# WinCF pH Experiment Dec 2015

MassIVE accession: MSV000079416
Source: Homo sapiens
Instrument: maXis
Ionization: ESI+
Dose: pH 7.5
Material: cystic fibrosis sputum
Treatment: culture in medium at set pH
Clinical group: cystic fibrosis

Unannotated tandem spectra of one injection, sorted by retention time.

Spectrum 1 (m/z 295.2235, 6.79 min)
95.0524  46; 95.0892  52; 97.9895  58; 104.0527  35; 123.0914  35; 126.1559  37; 129.9552  35; 130.0636  94; 131.0906  40; 135.0816  42; 136.9297  77; 137.0589  35; 143.0838  40; 145.0491  78; 146.0643  40; 155.9962  40; 158.0582  102; 159.0663  999; 159.1152  51; 160.0720  147; 161.0957  63; 163.0383  38; 163.1043  40; 168.0770  55; 172.0741  875; 173.0831  191; 184.0744  266; 185.0833  154; 186.0905  137; 200.1025  38; 210.0879  58; 211.0927  36; 212.1048  43; 226.1211  59; 228.1407  41; 254.1503  38.

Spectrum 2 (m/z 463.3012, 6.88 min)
118.0839  101; 146.0569  96; 156.0730  93; 173.0458  99; 176.9905  94; 184.0763  99; 199.0948  93; 201.0426  89; 201.1385  139; 204.9312  96; 208.0248  98; 212.9827  87; 214.1126  106; 264.2743  115; 264.9081  123; 271.1240  140; 292.3018  132; 293.2048  98; 310.2973  91; 313.1262  89; 320.3327  87; 321.1765  98; 326.2482  93; 335.0791  117; 337.1667  159; 348.3295  87; 377.1902  103; 385.2868  89; 391.3464  135; 395.3210  113; 419.2575  125; 420.1820  87; 432.9215  103; 434.3083  101; 460.2841  87; 463.3018  999.

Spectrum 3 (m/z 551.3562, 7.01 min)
104.1033  96; 111.0443  101; 120.0797  101; 149.0901  107; 167.0913  109; 170.0906  99; 176.0662  105; 184.0837  134; 197.1579  101; 200.1418  107; 211.1070  107; 223.1717  101; 242.2793  97; 256.3080  109; 260.2888  101; 265.0312  99; 271.0915  155; 275.1949  97; 280.2337  97; 298.9489  160; 340.1895  103; 345.1057  110; 362.7680  123; 369.7567  99; 373.2272  97; 394.2114  97; 399.3354  103; 421.3077  114; 459.1993  140; 459.3509  103; 462.2567  118; 468.2170  114; 478.3541  110; 506.3076  99; 549.3402  105; 551.3533  999.

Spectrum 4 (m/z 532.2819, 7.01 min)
133.0886  86; 135.0733  91; 135.1185  59; 145.0546  55; 147.1191  63; 162.0532  999; 163.0602  82; 163.0839  79; 164.9220  56; 167.0631  54; 178.0023  57; 184.0765  62; 197.0798  62; 199.1896  63; 208.0049  62; 221.1159  77; 231.2106  56; 239.1365  57; 256.1362  54; 258.1476  55; 258.1988  75; 258.3010  79; 265.0960  58; 265.1672  55; 276.1191  55; 296.2227  58; 319.1848  54; 322.2512  60; 340.2885  57; 354.2008  126; 355.2057  88; 371.2361  134; 471.2941  61; 478.3280  70; 515.2617  60; 517.2626  55.

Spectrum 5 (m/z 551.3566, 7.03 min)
104.1053  117; 112.1130  87; 166.0829  85; 184.0731  95; 195.1143  112; 211.0898  103; 238.0249  83; 238.0862  83; 250.1772  103; 263.1606  83; 264.2679  95; 282.1670  105; 287.3194  90; 294.1050  87; 296.9962  131; 307.1468  100; 310.0838  120; 313.1931  87; 320.3328  87; 321.2293  95; 329.2029  90; 336.1718  90; 341.1580  97; 349.2652  85; 365.1381  127; 399.2954  102; 406.1331  88; 412.7379  129; 417.2573  124; 425.2625  83; 443.0436  85; 497.8220  83; 509.8786  87; 548.3889  83; 549.3390  137; 551.3528  999.

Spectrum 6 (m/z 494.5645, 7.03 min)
107.8521  77; 111.1092  85; 122.0327  89; 124.0879  112; 175.1468  79; 184.0728  347; 185.0729  104; 195.0588  79; 207.0311  77; 211.0779  82; 216.0807  80; 226.2460  86; 240.0905  91; 242.2890  83; 255.1222  88; 257.2349  77; 258.2817  86; 261.0622  77; 261.2582  80; 262.1200  83; 282.2738  77; 283.2667  88; 294.3130  79; 302.1815  83; 314.2353  74; 324.1618  76; 341.0699  80; 341.3012  77; 342.3046  82; 343.1916  76; 357.6969  80; 385.2986  94; 387.2443  98; 394.2941  88; 451.3883  74; 494.5645  999.

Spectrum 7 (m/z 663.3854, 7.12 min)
132.0643  35; 133.0882  63; 155.0151  41; 167.1427  51; 177.1122  72; 184.0695  99; 204.9683  40; 215.1357  35; 254.2434  34; 269.1376  37; 271.0096  33; 292.2432  33; 293.1342  39; 297.1025  35; 319.2184  118; 323.1872  69; 335.2549  39; 337.2004  38; 348.2814  34; 365.1342  999; 366.1374  192; 367.1341  60; 368.1376  35; 371.3293  34; 375.2431  41; 393.3513  36; 395.2816  40; 398.2157  38; 407.2155  34; 431.3514  34; 509.0576  37; 521.4607  35; 526.2942  34; 550.3040  40; 571.1660  35; 600.2855  35.

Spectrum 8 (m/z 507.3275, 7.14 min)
104.1082  289; 111.1218  65; 121.1057  77; 124.9999  109; 133.0824  61; 135.0901  61; 153.1287  128; 153.1711  81; 155.0194  65; 155.1556  70; 157.0755  61; 165.1569  63; 166.0875  69; 171.1383  79; 184.0710  398; 187.0497  67; 195.0006  92; 212.0804  62; 230.1086  65; 231.1108  65; 248.2066  62; 251.2412  70; 264.2680  62; 301.1389  71; 321.2373  70; 337.1859  69; 341.3113  81; 365.1003  64; 367.3182  68; 380.2660  63; 444.2538  75; 454.2312  62; 462.2612  134; 491.2906  62; 504.3279  64; 507.3275  999.

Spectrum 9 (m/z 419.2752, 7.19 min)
99.0906  79; 109.0985  71; 113.0601  76; 125.0012  118; 129.0886  70; 137.0949  70; 162.9442  75; 163.0153  126; 168.0872  83; 180.0957  77; 184.0768  134; 203.0517  84; 220.1970  70; 226.1393  93; 242.1926  72; 244.2946  79; 255.1539  73; 258.0389  68; 264.2719  79; 285.1132  131; 286.3061  70; 292.1276  85; 295.1970  79; 309.1918  79; 320.1925  73; 331.2113  73; 335.3594  72; 339.2367  94; 341.0479  79; 341.2241  71; 341.2645  89; 341.3012  87; 368.1948  80; 403.3056  79; 403.3376  75; 419.2742  999.

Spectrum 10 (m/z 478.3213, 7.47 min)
95.0854  47; 107.0527  40; 120.0798  36; 121.1036  38; 125.0022  40; 141.0934  41; 146.0259  38; 155.0814  57; 185.1651  39; 192.1465  44; 252.1497  46; 258.0520  43; 259.2093  48; 265.1997  41; 270.2851  51; 286.3300  55; 293.1856  54; 300.1947  49; 306.3116  46; 306.7571  42; 308.3294  39; 316.2122  42; 319.2134  51; 325.3157  40; 345.1909  44; 352.2963  44; 379.2358  43; 390.3335  55; 395.4078  54; 404.3008  39; 408.3962  45; 435.2778  51; 437.1764  38; 462.4454  61; 475.2681  40; 478.3196  999.

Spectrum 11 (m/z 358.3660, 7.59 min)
93.0706  115; 102.0931  131; 108.0856  115; 110.1059  164; 121.0686  124; 125.1310  133; 129.0482  135; 133.0647  124; 139.0700  131; 144.0628  151; 145.0475  140; 145.1050  169; 149.1315  122; 151.1141  135; 166.0652  127; 170.0181  164; 173.9966  115; 183.1338  140; 184.0743  244; 220.8792  122; 254.2834  113; 255.2813  202; 259.2830  149; 262.2556  131; 264.2669  120; 284.2990  115; 313.2814  115; 314.0701  160; 314.3449  135; 315.1773  129; 315.2302  115; 319.1921  153; 340.3009  180; 340.3528  193; 341.3017  120; 358.3666  999.

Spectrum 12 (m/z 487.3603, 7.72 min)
120.0884  113; 131.0862  80; 132.1032  124; 142.9482  105; 184.0726  114; 195.0867  113; 199.1399  91; 203.1708  87; 210.9598  111; 219.0364  98; 227.0820  100; 231.1199  100; 249.1941  98; 260.1093  84; 263.1995  85; 263.2317  93; 265.1187  116; 269.1997  87; 298.3134  124; 311.3139  91; 316.2650  131; 323.3036  91; 331.2079  104; 333.6907  89; 337.2079  96; 337.2371  133; 339.3358  142; 341.2610  98; 354.1155  89; 384.9126  147; 407.4082  82; 423.4077  109; 426.3210  136; 438.3864  93; 445.1703  85; 487.3604  999.

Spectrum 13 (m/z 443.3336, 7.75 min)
105.0690  124; 121.0620  62; 123.1200  87; 126.0890  59; 130.0255  62; 130.1321  62; 135.0763  65; 136.0832  66; 137.0496  66; 139.1661  76; 149.0950  74; 151.0774  68; 162.9504  97; 163.1500  68; 179.1127  62; 183.0557  61; 183.1337  84; 184.0754  208; 213.1860  85; 233.1584  62; 241.9700  63; 245.1127  70; 252.1085  66; 262.2426  60; 264.2681  94; 265.2709  67; 316.2120  75; 321.2190  77; 327.1935  67; 341.2314  61; 356.2211  63; 390.3609  59; 424.3163  87; 441.1880  61; 441.3593  68; 443.3347  999.

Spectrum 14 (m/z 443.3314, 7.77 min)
109.0985  82; 112.1152  93; 118.0908  93; 129.1339  85; 143.0742  76; 144.0793  85; 151.1432  79; 158.0961  76; 162.9443  79; 165.0930  97; 165.1620  75; 168.8587  88; 179.1472  78; 187.1476  75; 197.1300  83; 208.1626  79; 262.2006  93; 265.2603  78; 270.3192  78; 282.3140  82; 283.6985  88; 286.3129  99; 288.0984  81; 307.1504  90; 313.2248  96; 313.2706  119; 339.2112  133; 361.2890  90; 363.2148  97; 364.2878  73; 364.3295  76; 376.1949  82; 428.3139  90; 441.2556  76; 441.4175  81; 443.3310  999.

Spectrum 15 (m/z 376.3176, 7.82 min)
95.0835  479; 119.0820  562; 121.0664  500; 125.0043  697; 135.1194  448; 145.0954  603; 149.0077  500; 149.1339  687; 151.0408  541; 155.0096  500; 163.9458  468; 177.1654  999; 182.0821  697; 213.1629  500; 217.1284  468; 223.1333  583; 224.0875  583; 230.1902  531; 231.2047  593; 248.1159  531; 266.2756  520; 282.1807  479; 304.2554  562; 308.3266  458; 312.1846  510; 320.2957  687; 321.2197  624; 325.2261  562; 326.3508  603; 330.2681  479; 335.1851  562; 337.2021  770; 339.2042  458; 341.1989  645; 360.3415  603; 374.3353  458.

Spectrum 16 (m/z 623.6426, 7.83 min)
114.0601  59; 184.0710  141; 193.1978  60; 198.0803  57; 199.1168  74; 207.2116  62; 220.2386  64; 229.1930  54; 255.2019  58; 270.3135  999; 271.1277  61; 271.2226  66; 271.3165  257; 286.3064  52; 293.7373  59; 294.3123  98; 307.2666  70; 319.2960  58; 324.9501  58; 330.1128  59; 335.2891  90; 336.2961  68; 340.2155  59; 343.1919  59; 343.2155  59; 344.2608  52; 347.1993  68; 347.2549  54; 350.2513  51; 352.3159  75; 379.2846  86; 421.7202  55; 439.4125  57; 477.2551  71; 477.9806  72; 622.0291  403.

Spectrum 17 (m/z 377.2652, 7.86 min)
98.9818  531; 100.8835  500; 108.0567  822; 109.0999  770; 121.0632  468; 121.1013  926; 122.0965  655; 123.0737  624; 131.0833  593; 135.1156  468; 146.0619  489; 150.1113  749; 163.0129  448; 182.0790  999; 183.0611  489; 184.0738  458; 185.0757  500; 189.1682  479; 215.1380  541; 230.1931  739; 255.1065  655; 275.2214  448; 288.2740  593; 302.1368  510; 308.3153  624; 311.1877  812; 317.1743  583; 319.2053  728; 320.2014  531; 321.2293  468; 339.2187  801; 345.3274  551; 361.3534  604; 373.2128  479; 375.2905  531; 377.2677  562.

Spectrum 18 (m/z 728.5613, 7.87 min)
93.0667  31; 111.1135  36; 119.0841  31; 125.0053  43; 125.0865  30; 126.0510  36; 139.1426  31; 146.0235  29; 155.0145  44; 174.1407  29; 184.0726  999; 185.0743  48; 204.0843  36; 251.1436  33; 280.2770  38; 303.2263  31; 337.2706  173; 338.2744  102; 339.2892  103; 374.3037  176; 375.2510  37; 376.3150  123; 377.3125  53; 392.2859  68; 392.3135  33; 398.7517  36; 419.2457  31; 527.8234  37; 539.2844  31; 542.8403  29; 583.5232  31; 588.5361  50; 589.5750  46; 667.4788  67; 670.4251  35; 726.5082  33.

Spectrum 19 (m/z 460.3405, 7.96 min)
109.1027  96; 125.0198  106; 129.0865  106; 132.1033  76; 138.0918  81; 154.9403  82; 156.1338  91; 174.1474  240; 183.0638  91; 184.0720  148; 185.0082  75; 192.1602  102; 194.1150  91; 204.1440  91; 210.1954  93; 219.0983  79; 223.0619  78; 228.0687  81; 233.0643  87; 281.0464  125; 285.1135  87; 299.0583  103; 299.2550  72; 303.1848  110; 313.2074  78; 325.3084  355; 327.1684  84; 337.3723  78; 339.2480  79; 343.1920  84; 356.9794  88; 377.1945  102; 404.2727  94; 457.3459  240; 458.4228  85; 460.3398  999.

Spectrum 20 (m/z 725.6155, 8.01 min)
133.0967  30; 181.1521  22; 184.0730  233; 185.0759  52; 204.0814  46; 210.1857  23; 232.9307  22; 241.1882  22; 263.2381  20; 268.0593  23; 271.1929  23; 337.2714  100; 338.2642  37; 339.2851  58; 340.2928  21; 342.3121  24; 352.3243  22; 353.2070  21; 362.2715  32; 372.2954  26; 373.3625  22; 374.0452  23; 374.3014  999; 375.3031  200; 376.3119  39; 377.2583  20; 392.2930  41; 401.1927  20; 408.2874  22; 439.2234  33; 542.4951  27; 544.5320  23; 585.5233  26; 588.5471  22; 617.4634  23; 666.4824  26.

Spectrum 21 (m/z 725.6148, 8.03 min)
123.1155  44; 136.0205  51; 175.0994  43; 184.0714  319; 185.0763  102; 186.0721  62; 203.9961  46; 204.0841  77; 294.3242  45; 311.2997  74; 337.2695  220; 339.2859  69; 343.2578  57; 346.2106  48; 361.2830  72; 371.3446  50; 372.2807  57; 374.3021  999; 375.3034  191; 376.3210  127; 377.2530  43; 377.3167  45; 383.2527  44; 387.4047  48; 390.2760  77; 417.2979  52; 473.4404  51; 496.1733  44; 585.5165  54; 588.2913  47; 662.4753  43; 663.2839  50; 664.4620  48; 666.4853  46; 667.5122  55; 668.5060  68.

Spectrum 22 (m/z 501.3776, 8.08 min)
98.0723  106; 105.0650  141; 116.0002  139; 119.0929  139; 122.1032  119; 123.1157  117; 129.0943  119; 137.0706  161; 152.1226  169; 165.1647  139; 166.0166  178; 174.0753  121; 177.1284  132; 184.0773  106; 201.0683  169; 206.1171  112; 217.1870  134; 226.1605  128; 247.1244  121; 249.0280  110; 264.2752  134; 275.2513  106; 277.2127  141; 284.1142  128; 302.2960  108; 308.6856  174; 316.3042  134; 330.2393  106; 385.3109  112; 412.3145  110; 419.2541  123; 440.1159  152; 457.3510  180; 467.2071  134; 473.3373  108; 501.3753  999.

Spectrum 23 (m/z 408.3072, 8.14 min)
94.0241  114; 121.0727  132; 121.0880  114; 125.0021  296; 131.0815  106; 132.1008  110; 133.0874  121; 136.0687  106; 137.0564  106; 139.1003  106; 149.0924  102; 150.0847  119; 162.9467  106; 178.1216  218; 184.0722  999; 185.0741  144; 206.1596  102; 207.1741  99; 219.1715  117; 221.1751  110; 222.1777  119; 247.1145  108; 249.0997  110; 250.1733  363; 252.9675  101; 264.2642  617; 265.0989  114; 265.2713  216; 278.2138  129; 313.2035  114; 327.2399  110; 382.3424  140; 389.3594  110; 393.3471  108; 406.3051  132; 406.3770  129.

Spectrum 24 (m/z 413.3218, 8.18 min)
95.0872  131; 112.1088  172; 119.0861  150; 124.1255  194; 130.0412  175; 130.1206  172; 139.0464  148; 147.1135  142; 149.0198  131; 158.0945  205; 166.0572  164; 175.1493  172; 184.0702  274; 185.1675  145; 197.0740  192; 201.1244  140; 254.2496  131; 255.2269  200; 264.2701  175; 266.2493  131; 282.0100  140; 285.2608  142; 298.2727  183; 299.2787  134; 305.2301  172; 306.6766  137; 307.1920  134; 315.2473  186; 321.1408  137; 323.2104  145; 331.2118  246; 337.1987  208; 356.2700  181; 372.3028  200; 377.2480  181; 413.3211  999.

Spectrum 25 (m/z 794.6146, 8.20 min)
122.0591  53; 146.9834  50; 179.1818  53; 184.0719  999; 185.0750  151; 186.0775  108; 192.1325  69; 206.1496  51; 207.1542  47; 221.1722  418; 222.1784  218; 249.1689  56; 250.1762  364; 251.1846  88; 253.1384  47; 266.1731  134; 277.2201  79; 325.2186  48; 326.0401  47; 344.2752  48; 362.3012  65; 363.3019  62; 372.2762  45; 376.3221  59; 391.3904  62; 406.2908  110; 408.3055  69; 409.3051  73; 478.2931  64; 494.5731  66; 605.5568  132; 606.5531  199; 617.5131  45; 651.5244  60; 733.5145  63; 735.4596  59.

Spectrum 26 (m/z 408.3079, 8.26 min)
94.0280  165; 108.0408  107; 122.0562  257; 123.0616  166; 124.9991  275; 135.1178  109; 136.0737  217; 137.0794  173; 139.0066  102; 150.0878  454; 151.0894  99; 161.1350  122; 164.1040  320; 165.1112  180; 178.1180  335; 179.1227  189; 184.0711  843; 185.0770  102; 191.1816  117; 192.1363  321; 192.1904  124; 206.1521  508; 207.1513  129; 208.0593  129; 220.1638  245; 221.1741  539; 222.1761  109; 250.1750  999; 251.1796  211; 264.2646  617; 266.1692  392; 266.2819  138; 336.3286  112; 340.3655  105; 373.3625  121; 406.3351  184.

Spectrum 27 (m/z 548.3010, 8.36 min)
104.0627  41; 105.0712  46; 107.0855  46; 109.0983  55; 119.0855  999; 120.0905  141; 131.0862  43; 133.0643  246; 133.1104  45; 134.0708  39; 135.0802  101; 138.0554  48; 155.0120  51; 159.1151  39; 164.0933  42; 173.0249  55; 199.1079  86; 208.1052  39; 211.0847  184; 212.0890  40; 227.2018  47; 235.1442  64; 252.1494  42; 261.1126  41; 261.1683  41; 263.1269  131; 264.1335  69; 272.3072  46; 277.2301  39; 291.2280  39; 296.0858  44; 338.2490  40; 374.3695  46; 409.3661  99; 410.3704  70; 505.4177  60.

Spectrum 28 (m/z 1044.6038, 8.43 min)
150.0888  26; 152.0686  30; 178.1171  52; 206.1484  41; 220.1637  112; 221.1729  999; 222.1773  143; 236.1596  42; 249.1697  63; 250.1765  560; 251.1809  99; 266.1700  208; 267.1747  53; 294.1679  76; 294.2011  21; 362.3020  149; 363.3038  62; 406.2945  47; 407.3406  84; 408.3069  517; 409.3096  100; 410.3176  21; 659.2913  138.

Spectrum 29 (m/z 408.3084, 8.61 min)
94.0251  57; 108.0431  223; 109.0530  35; 111.0821  39; 117.0688  35; 122.0565  65; 123.0650  66; 125.0720  49; 136.0703  277; 137.0793  64; 141.0509  37; 150.0884  163; 156.0856  34; 164.1035  222; 165.1071  38; 178.1199  386; 179.1239  52; 184.0717  315; 185.0849  39; 192.1323  160; 206.1158  59; 206.1497  218; 207.1515  75; 211.0263  35; 212.0643  35; 221.1729  226; 248.1631  86; 250.1754  999; 251.1813  73; 252.1839  43; 264.2668  179; 265.2629  56; 266.1718  158; 267.1701  35; 279.2178  46; 280.2238  36.

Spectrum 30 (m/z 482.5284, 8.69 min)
98.0694  57; 116.0836  56; 124.0703  58; 133.0829  68; 137.0588  82; 155.1283  64; 157.0581  64; 199.0509  129; 211.0837  58; 212.0844  65; 226.2490  79; 227.2497  56; 230.2352  56; 231.1320  68; 243.1402  68; 254.2836  298; 255.2858  83; 256.2666  69; 258.2778  92; 266.2819  56; 282.3088  77; 286.3069  83; 319.3055  58; 324.1011  67; 324.2729  76; 371.2758  60; 373.2933  59; 375.2316  58; 407.2998  64; 413.4612  66; 441.3298  62; 464.5173  194; 465.5131  62; 467.3613  57; 473.3194  68; 482.5287  999.

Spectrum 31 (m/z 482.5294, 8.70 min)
98.0749  65; 114.0579  67; 123.1150  49; 132.1010  61; 137.0938  65; 164.0857  53; 166.0625  58; 169.1198  52; 194.0829  60; 212.2379  62; 226.2510  93; 230.2481  51; 234.1641  62; 237.0997  53; 240.2661  58; 242.2731  56; 254.2806  275; 255.3129  57; 258.2769  97; 279.2329  62; 279.7348  60; 282.3149  105; 283.3148  96; 286.3093  53; 291.1229  50; 295.3406  51; 313.3340  49; 338.3843  55; 368.3598  54; 442.3244  55; 463.2320  58; 463.4545  54; 464.5252  91; 465.5198  140; 480.3729  65; 482.5275  999.

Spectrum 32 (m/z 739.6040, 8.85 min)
97.1022  29; 133.0990  27; 159.1152  25; 164.0087  49; 174.1539  41; 184.0721  999; 185.0755  199; 186.0760  65; 187.0788  25; 203.9452  27; 204.1014  32; 221.1836  29; 244.2544  26; 254.2468  30; 313.2109  26; 330.2752  26; 333.2770  43; 361.2712  63; 378.2978  37; 381.2961  499; 382.2996  116; 383.3019  41; 394.2006  42; 434.3709  27; 457.2785  26; 522.3889  29; 559.4778  48; 597.4886  27; 599.4999  52; 600.5099  59; 603.5324  50; 681.6516  26; 682.4745  63; 684.4728  28; 735.5894  58; 737.5826  54.

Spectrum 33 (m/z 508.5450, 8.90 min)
109.0987  42; 123.1180  47; 135.0026  48; 135.1145  47; 154.1245  52; 184.0719  97; 197.0829  47; 228.1939  104; 229.0939  43; 245.2624  44; 253.0915  47; 254.2471  40; 254.2846  57; 255.2498  51; 256.2621  107; 259.2832  49; 262.1174  40; 267.1593  44; 282.2812  86; 282.3093  115; 286.3112  61; 293.2132  47; 326.3531  47; 330.1854  40; 373.3939  64; 395.4129  40; 408.4609  40; 462.3347  50; 464.4572  54; 479.4573  117; 491.4586  65; 492.4727  47; 492.5458  58; 506.3398  44; 506.3823  68; 508.5436  999.

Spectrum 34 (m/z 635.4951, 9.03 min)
51.0373  90; 110.0245  121; 125.0814  106; 155.0097  121; 184.0737  235; 203.1625  114; 203.1880  126; 211.0812  115; 217.1138  97; 220.1678  105; 221.1729  158; 243.1900  88; 249.1755  92; 250.1766  999; 251.1778  238; 257.1587  99; 260.0582  114; 264.2665  180; 266.1686  249; 267.1851  110; 279.2273  277; 282.2791  123; 286.3091  350; 293.1789  163; 298.3034  92; 301.1383  126; 321.2518  88; 322.2110  130; 328.1905  114; 339.2824  137; 358.3029  101; 375.2840  97; 381.3642  101; 508.5560  114; 605.3182  99; 633.1646  117.

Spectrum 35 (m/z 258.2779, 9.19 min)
104.0487  42; 106.0740  35; 118.0734  36; 119.0864  29; 120.0537  40; 129.0754  42; 133.0521  36; 133.0762  42; 135.0765  33; 137.0940  31; 144.0796  35; 145.0881  34; 146.0584  111; 147.0657  168; 156.0733  29; 162.0564  31; 171.0982  34; 172.0799  40; 174.0544  45; 174.0964  38; 174.2197  32; 175.0620  999; 176.0693  156; 176.1140  33; 186.0511  59; 186.1132  29; 187.0574  38; 188.0687  163; 189.0767  59; 192.0667  41; 199.0940  39; 200.1066  68; 205.1537  29; 214.1219  30; 226.2503  38; 232.1368  36.

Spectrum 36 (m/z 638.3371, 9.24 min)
107.0611  119; 132.1035  117; 138.1294  121; 163.0970  119; 166.0936  199; 166.1167  108; 177.0968  111; 184.0749  106; 187.1535  152; 197.1863  106; 215.1411  176; 221.2342  128; 224.0535  110; 250.2502  145; 253.1833  130; 264.2395  175; 264.2679  173; 271.2032  158; 279.1149  271; 286.3090  436; 287.3133  163; 309.1996  113; 335.1766  280; 336.1767  108; 337.2013  111; 337.2766  141; 341.2801  121; 451.3684  115; 453.1209  149; 463.2501  115; 508.5522  160; 509.1878  999; 565.2455  603; 621.3065  384; 622.3292  200; 636.4131  134.

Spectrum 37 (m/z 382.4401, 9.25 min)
95.0894  91; 107.0837  106; 108.0858  155; 111.1158  138; 113.0583  157; 124.9956  108; 128.1152  120; 130.1300  150; 130.1595  136; 143.1031  96; 149.1001  117; 158.1565  178; 172.1061  108; 184.0903  134; 191.1698  115; 214.2510  176; 215.2522  82; 244.2681  148; 252.2668  87; 264.2686  204; 267.0129  87; 280.3022  204; 282.2780  106; 284.2922  110; 290.1136  129; 298.3141  98; 322.1579  115; 324.3238  115; 324.3775  115; 325.1943  136; 328.1982  122; 336.3221  113; 338.1474  157; 338.3375  103; 339.3768  84; 382.4392  999.

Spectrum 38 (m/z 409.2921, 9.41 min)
109.1020  388; 111.0759  176; 114.1260  212; 132.1011  184; 138.0642  522; 147.0777  191; 151.0677  176; 153.1049  236; 154.0929  215; 161.0697  212; 165.0882  311; 166.0566  215; 166.1012  198; 167.0556  222; 174.0560  282; 179.0996  240; 184.0742  999; 185.0787  353; 202.0834  385; 211.1044  219; 214.2499  275; 222.1563  300; 233.1586  187; 245.1161  176; 251.1580  822; 254.2787  208; 260.1096  215; 265.2826  350; 267.1536  212; 292.2981  205; 295.1944  230; 301.1429  215; 310.1929  191; 312.1918  191; 322.2505  208; 364.2998  215.

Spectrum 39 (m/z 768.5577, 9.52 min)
118.0775  24; 124.9997  39; 146.9801  39; 164.0062  127; 184.0721  999; 185.0736  63; 186.0743  34; 203.1709  26; 241.1943  35; 244.1424  23; 258.2306  21; 260.1634  102; 265.2448  23; 269.2321  28; 286.3131  31; 339.3429  24; 341.3031  43; 405.2802  20; 431.3457  21; 434.3547  54; 494.5612  26; 509.5594  22; 561.5413  21; 624.4203  25; 625.5197  72; 626.5197  43; 627.5334  115; 628.5363  31; 629.5422  57; 630.5537  28; 666.4663  27; 708.5134  34; 710.5173  27; 726.5062  29; 766.5681  44; 768.5496  28.

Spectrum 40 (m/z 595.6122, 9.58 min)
49.9400  64; 97.1068  71; 111.1156  51; 122.0971  50; 133.0844  46; 139.0630  55; 151.1471  46; 153.1245  46; 167.0940  50; 169.0863  50; 199.1521  53; 207.0228  49; 211.0830  95; 223.2046  51; 227.1841  47; 256.2955  49; 257.1613  95; 258.0904  53; 258.1450  115; 258.2777  999; 259.1664  61; 259.2802  375; 260.1624  670; 261.1064  50; 261.1639  126; 264.2812  49; 284.2947  86; 286.3085  118; 322.1590  46; 336.3217  48; 338.3366  105; 339.3433  61; 423.4203  50; 535.5980  46; 593.4059  99; 593.4722  51.
